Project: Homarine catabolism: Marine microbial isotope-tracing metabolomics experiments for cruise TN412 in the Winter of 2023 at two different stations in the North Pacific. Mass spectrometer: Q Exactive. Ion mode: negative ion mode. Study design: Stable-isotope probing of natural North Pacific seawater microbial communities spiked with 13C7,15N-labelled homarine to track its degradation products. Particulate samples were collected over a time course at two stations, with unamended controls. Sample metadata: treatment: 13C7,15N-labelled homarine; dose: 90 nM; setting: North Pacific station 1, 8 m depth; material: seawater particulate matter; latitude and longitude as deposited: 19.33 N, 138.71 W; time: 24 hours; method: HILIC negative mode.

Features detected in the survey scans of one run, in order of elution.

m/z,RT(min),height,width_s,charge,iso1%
124.075,24.71,2.1e5,7,-,-
124.029,24.71,1.7e5,13,-,-
207.953,24.76,2.3e5,12,-,-
237.932,24.76,2.0e5,14,-,-
182.057,24.77,1.7e5,9,-,-
159.067,24.79,1.9e5,7,-,-
283.911,24.80,2.7e5,10,-,-
90.009,24.80,2.6e5,8,-,-
402.372,24.82,2.8e5,20,-,-
110.024,24.82,2.8e5,6,-,-
101.035,24.82,2.3e5,7,-,-
261.918,24.82,2.2e5,10,-,-
710.116,24.82,2.2e5,5,-,-
143.045,24.82,2.2e5,9,-,-
129.030,24.82,2.0e5,13,-,-
82.040,24.83,2.8e5,12,-,-
213.073,24.83,2.7e5,13,-,-
112.039,24.86,2.0e5,14,-,-
574.820,24.86,1.6e5,6,-,-
171.067,24.86,1.6e5,9,-,-
87.019,24.91,1.6e5,7,-,-
79.029,24.96,1.3e5,6,-,-
